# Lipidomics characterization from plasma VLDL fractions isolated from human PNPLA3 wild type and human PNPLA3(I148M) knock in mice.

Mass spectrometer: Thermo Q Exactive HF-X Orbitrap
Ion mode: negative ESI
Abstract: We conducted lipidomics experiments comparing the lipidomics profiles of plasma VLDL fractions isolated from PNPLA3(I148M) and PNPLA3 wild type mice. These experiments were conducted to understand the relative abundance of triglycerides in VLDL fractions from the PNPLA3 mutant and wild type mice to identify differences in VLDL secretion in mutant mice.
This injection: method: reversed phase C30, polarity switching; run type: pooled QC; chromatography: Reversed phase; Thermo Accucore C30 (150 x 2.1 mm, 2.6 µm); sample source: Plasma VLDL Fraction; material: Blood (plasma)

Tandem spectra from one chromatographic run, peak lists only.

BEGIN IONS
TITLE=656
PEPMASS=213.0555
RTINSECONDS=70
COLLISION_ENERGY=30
59.948 9
68.995 17
77.098 8
93.033 52
112.984 35
118.923 57
128.009 81
146.913 11
162.016 9
166.993 18
168.989 100
176.949 30
177.902 25
180.859 92
181.878 8
213.055 88
END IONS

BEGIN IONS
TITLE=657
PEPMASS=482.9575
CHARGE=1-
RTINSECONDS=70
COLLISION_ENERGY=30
93.095 94
123.838 86
131.064 88
248.276 100
END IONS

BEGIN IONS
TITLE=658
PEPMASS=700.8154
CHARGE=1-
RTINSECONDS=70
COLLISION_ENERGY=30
88.049 36
100.932 47
115.920 100
125.107 37
133.827 37
155.844 40
333.412 35
339.357 37
352.302 44
399.154 41
475.224 49
549.772 44
675.852 42
END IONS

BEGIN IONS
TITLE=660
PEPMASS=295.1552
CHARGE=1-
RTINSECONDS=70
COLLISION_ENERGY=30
62.953 13
66.963 15
70.931 13
99.133 14
164.040 17
183.139 49
194.094 66
207.175 24
211.961 26
211.973 100
251.165 78
295.155 76
END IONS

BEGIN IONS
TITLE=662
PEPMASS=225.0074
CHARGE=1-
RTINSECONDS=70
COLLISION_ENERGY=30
58.964 10
154.186 11
181.159 13
208.976 18
225.006 100
END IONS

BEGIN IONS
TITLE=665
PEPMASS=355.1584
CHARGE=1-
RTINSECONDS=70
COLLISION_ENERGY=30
99.925 23
109.130 10
115.920 15
116.927 58
203.156 11
210.762 100
210.774 28
247.107 11
355.158 64
END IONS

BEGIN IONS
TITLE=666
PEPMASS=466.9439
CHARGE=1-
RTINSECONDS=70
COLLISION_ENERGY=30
54.009 28
60.955 22
89.038 20
159.000 27
209.851 27
214.087 100
325.949 24
336.284 26
344.324 22
437.275 26
END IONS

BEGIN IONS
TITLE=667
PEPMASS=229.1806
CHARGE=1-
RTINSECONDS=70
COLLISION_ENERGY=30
67.929 15
112.984 96
123.044 24
124.860 14
135.129 15
150.905 14
182.988 46
194.905 30
200.952 14
204.994 14
229.181 100
END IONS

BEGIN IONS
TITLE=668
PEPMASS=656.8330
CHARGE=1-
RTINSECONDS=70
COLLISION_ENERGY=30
76.067 21
82.071 23
82.085 23
87.904 27
100.933 37
115.920 38
158.975 34
213.760 100
213.773 52
220.218 23
254.049 24
294.020 27
306.721 24
339.165 25
406.057 33
421.099 24
474.832 26
601.939 26
603.926 27
END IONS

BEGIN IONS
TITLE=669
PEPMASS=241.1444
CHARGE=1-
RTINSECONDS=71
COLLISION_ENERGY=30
61.987 21
70.895 18
92.048 19
152.131 18
193.962 18
196.902 31
197.154 90
225.024 100
232.221 19
241.144 27
END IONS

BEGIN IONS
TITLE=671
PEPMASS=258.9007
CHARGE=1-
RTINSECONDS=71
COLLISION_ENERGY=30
57.067 5
99.925 26
200.858 73
210.088 100
END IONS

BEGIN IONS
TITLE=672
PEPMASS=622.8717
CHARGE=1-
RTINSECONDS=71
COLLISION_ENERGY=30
82.075 90
153.885 95
161.171 98
199.077 98
262.292 98
361.778 100
END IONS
